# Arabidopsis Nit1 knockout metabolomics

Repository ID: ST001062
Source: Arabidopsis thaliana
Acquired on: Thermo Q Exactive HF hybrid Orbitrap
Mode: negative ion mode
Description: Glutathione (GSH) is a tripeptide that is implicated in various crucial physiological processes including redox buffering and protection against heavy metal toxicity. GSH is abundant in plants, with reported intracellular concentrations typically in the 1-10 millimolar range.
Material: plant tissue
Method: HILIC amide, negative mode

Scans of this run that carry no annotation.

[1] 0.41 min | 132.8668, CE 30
minor (<10%) at m/z 55.7136,71.0127,115.0025.
major (>50%) at m/z 132.8668.

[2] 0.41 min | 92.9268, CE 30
moderate (10-50%) at m/z 61.6898,67.2174.
major (>50%) at m/z 92.9267.

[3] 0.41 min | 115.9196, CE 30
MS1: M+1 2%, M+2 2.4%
moderate (10-50%) at m/z 54.9461,71.0984.
major (>50%) at m/z 115.9196.

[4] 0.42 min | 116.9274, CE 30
minor (<10%) at m/z 73.0280,109.9499.
moderate (10-50%) at m/z 99.9248.
major (>50%) at m/z 116.9275.

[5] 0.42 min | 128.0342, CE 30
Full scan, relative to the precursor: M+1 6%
minor (<10%) at m/z 64.9728,71.9673,112.1439,113.0381.
major (>50%) at m/z 128.0343.

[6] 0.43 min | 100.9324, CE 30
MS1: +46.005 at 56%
minor (<10%) at m/z 67.9356,73.0281.
major (>50%) at m/z 100.9324.

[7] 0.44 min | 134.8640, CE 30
minor (<10%) at m/z 82.0450,85.9737.
major (>50%) at m/z 134.8645.

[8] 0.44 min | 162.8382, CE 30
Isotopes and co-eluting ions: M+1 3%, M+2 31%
moderate (10-50%) at m/z 61.9870.
major (>50%) at m/z 162.8383.

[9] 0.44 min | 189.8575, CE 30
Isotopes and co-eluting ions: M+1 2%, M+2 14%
minor (<10%) at m/z 101.9508,141.8675.
moderate (10-50%) at m/z 61.9870,161.8750,189.8577.
major (>50%) at m/z 143.8642.

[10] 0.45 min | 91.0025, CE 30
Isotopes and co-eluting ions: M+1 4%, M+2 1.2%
major (>50%) at m/z 55.1681,84.5060.

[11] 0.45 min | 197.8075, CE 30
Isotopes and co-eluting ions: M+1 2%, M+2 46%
minor (<10%) at m/z 61.9871,141.9116,153.8989.
moderate (10-50%) at m/z 160.8414.
major (>50%) at m/z 162.8383,197.8075.

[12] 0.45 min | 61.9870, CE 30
major (>50%) at m/z 61.9870.

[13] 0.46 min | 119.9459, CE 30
minor (<10%) at m/z 65.3858,73.6756.
major (>50%) at m/z 61.9871.

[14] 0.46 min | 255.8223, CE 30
minor (<10%) at m/z 217.8503,255.8223.
major (>50%) at m/z 219.8452.

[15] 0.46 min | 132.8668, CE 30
minor (<10%) at m/z 69.9397,71.0125,73.0705,115.0024.
major (>50%) at m/z 132.8669.

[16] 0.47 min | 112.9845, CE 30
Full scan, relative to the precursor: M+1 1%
major (>50%) at m/z 54.5097,54.7156,56.3178,83.9398.

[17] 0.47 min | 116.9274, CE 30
minor (<10%) at m/z 66.0944,73.0283.
moderate (10-50%) at m/z 99.9247.
major (>50%) at m/z 116.9275.

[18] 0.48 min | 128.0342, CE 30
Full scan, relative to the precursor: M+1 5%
minor (<10%) at m/z 92.6012,101.2282.
major (>50%) at m/z 128.0342.

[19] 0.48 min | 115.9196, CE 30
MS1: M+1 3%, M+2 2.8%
moderate (10-50%) at m/z 94.2318,96.6675,106.4852,113.0740.
major (>50%) at m/z 115.9198.

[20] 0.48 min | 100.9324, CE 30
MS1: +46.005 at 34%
minor (<10%) at m/z 73.0282,82.9992.
major (>50%) at m/z 100.9324.

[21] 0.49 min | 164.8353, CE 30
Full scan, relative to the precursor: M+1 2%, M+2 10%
minor (<10%) at m/z 61.9869,65.9600,75.0078,121.0285,123.9317.
major (>50%) at m/z 164.8355.

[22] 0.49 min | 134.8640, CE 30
minor (<10%) at m/z 81.8478,82.0380,82.4755,90.6109.
major (>50%) at m/z 134.8643.

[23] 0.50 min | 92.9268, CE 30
minor (<10%) at m/z 63.5531.
moderate (10-50%) at m/z 70.9034,76.8702,90.3926.
major (>50%) at m/z 92.9270.

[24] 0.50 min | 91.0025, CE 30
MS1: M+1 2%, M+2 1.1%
major (>50%) at m/z 50.0094,54.9033.

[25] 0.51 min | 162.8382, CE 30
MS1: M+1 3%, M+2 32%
moderate (10-50%) at m/z 61.9871.
major (>50%) at m/z 162.8383.

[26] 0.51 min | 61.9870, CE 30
major (>50%) at m/z 61.9870.

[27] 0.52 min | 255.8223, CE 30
minor (<10%) at m/z 54.9600,217.8500,255.8224.
major (>50%) at m/z 219.8452.

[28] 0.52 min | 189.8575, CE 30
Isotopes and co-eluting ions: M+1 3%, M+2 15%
minor (<10%) at m/z 101.9508.
moderate (10-50%) at m/z 61.9871,189.8576.
major (>50%) at m/z 143.8642,161.8748.

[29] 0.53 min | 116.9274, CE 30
minor (<10%) at m/z 73.0282.
moderate (10-50%) at m/z 99.9246.
major (>50%) at m/z 116.9274.

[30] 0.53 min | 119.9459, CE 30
minor (<10%) at m/z 57.0691,81.9352.
major (>50%) at m/z 61.9871.

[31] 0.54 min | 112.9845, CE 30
major (>50%) at m/z 52.7978,63.2515,65.4047,68.9946,92.3120.

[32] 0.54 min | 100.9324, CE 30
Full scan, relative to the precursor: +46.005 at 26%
minor (<10%) at m/z 73.0280,92.0188.
major (>50%) at m/z 100.9324.

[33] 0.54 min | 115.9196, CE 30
moderate (10-50%) at m/z 53.8117,67.5888,89.0134.
major (>50%) at m/z 115.9196.

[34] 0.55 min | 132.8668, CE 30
minor (<10%) at m/z 71.0125,115.0024,127.9821.
major (>50%) at m/z 132.8667.

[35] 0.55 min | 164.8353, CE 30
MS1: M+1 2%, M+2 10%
minor (<10%) at m/z 61.9871,121.0284.
major (>50%) at m/z 164.8356.

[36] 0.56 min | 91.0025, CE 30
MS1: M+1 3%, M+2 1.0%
major (>50%) at m/z 61.8212,82.4611.

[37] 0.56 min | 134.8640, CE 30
minor (<10%) at m/z 50.9246,119.9897.
major (>50%) at m/z 134.8644.

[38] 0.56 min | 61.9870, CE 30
major (>50%) at m/z 61.9870.

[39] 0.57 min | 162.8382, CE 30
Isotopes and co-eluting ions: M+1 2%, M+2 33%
minor (<10%) at m/z 116.9195.
moderate (10-50%) at m/z 61.9871.
major (>50%) at m/z 162.8383.

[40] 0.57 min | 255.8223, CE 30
minor (<10%) at m/z 54.9601,217.8504,219.8951,255.8223.
major (>50%) at m/z 219.8452.

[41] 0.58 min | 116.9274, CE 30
minor (<10%) at m/z 73.0283.
moderate (10-50%) at m/z 99.9246.
major (>50%) at m/z 116.9274.

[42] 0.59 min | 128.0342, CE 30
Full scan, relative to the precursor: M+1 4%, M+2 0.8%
minor (<10%) at m/z 53.1111,61.6872.
major (>50%) at m/z 128.0343.

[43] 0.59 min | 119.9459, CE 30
minor (<10%) at m/z 51.1126,75.8785.
major (>50%) at m/z 61.9871.

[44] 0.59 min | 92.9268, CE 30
moderate (10-50%) at m/z 55.6449.
major (>50%) at m/z 92.9268.

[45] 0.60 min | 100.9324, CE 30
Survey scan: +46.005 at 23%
minor (<10%) at m/z 59.0126,60.0367,71.8772,73.0283,96.0409.
major (>50%) at m/z 100.9324.

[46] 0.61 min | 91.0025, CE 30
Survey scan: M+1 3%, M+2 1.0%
major (>50%) at m/z 76.1547,82.4626.

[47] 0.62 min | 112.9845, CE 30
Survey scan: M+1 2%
major (>50%) at m/z 60.9684,70.8450,87.5892,93.7113,101.9962.

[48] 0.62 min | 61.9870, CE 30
major (>50%) at m/z 61.9870.

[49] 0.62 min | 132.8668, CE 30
minor (<10%) at m/z 51.7718,62.6297,71.0123,86.4420,115.0024,130.4419.
major (>50%) at m/z 132.8669.

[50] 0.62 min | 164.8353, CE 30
minor (<10%) at m/z 50.9476,61.9870,121.0283.
major (>50%) at m/z 164.8356.

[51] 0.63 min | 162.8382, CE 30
minor (<10%) at m/z 116.9196.
moderate (10-50%) at m/z 61.9870.
major (>50%) at m/z 162.8383.

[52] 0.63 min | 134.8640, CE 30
minor (<10%) at m/z 62.0563,101.0384,119.8472.
major (>50%) at m/z 134.8643.

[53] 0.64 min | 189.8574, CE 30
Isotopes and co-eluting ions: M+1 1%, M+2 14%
minor (<10%) at m/z 101.9506,145.9415.
moderate (10-50%) at m/z 61.9871,161.8749,189.8576.
major (>50%) at m/z 143.8643.

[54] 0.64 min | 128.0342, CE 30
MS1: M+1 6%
minor (<10%) at m/z 110.6200.
major (>50%) at m/z 128.0343.

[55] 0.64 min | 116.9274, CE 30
minor (<10%) at m/z 73.0283.
moderate (10-50%) at m/z 99.9246.
major (>50%) at m/z 116.9274.

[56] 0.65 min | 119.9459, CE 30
minor (<10%) at m/z 57.0348,76.9581.
major (>50%) at m/z 61.9870.

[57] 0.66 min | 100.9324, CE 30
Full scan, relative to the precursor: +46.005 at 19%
minor (<10%) at m/z 59.0124,73.0282.
major (>50%) at m/z 100.9324.

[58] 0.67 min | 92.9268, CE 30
moderate (10-50%) at m/z 56.9089,57.0476,57.0671,59.9941,64.0845,71.0309,72.9918,74.9474,75.8961,77.9461,79.0082,82.0041.
major (>50%) at m/z 92.9270.

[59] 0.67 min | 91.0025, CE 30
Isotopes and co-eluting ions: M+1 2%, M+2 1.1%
major (>50%) at m/z 54.1670,79.0477.

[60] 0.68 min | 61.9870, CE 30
major (>50%) at m/z 61.9870.
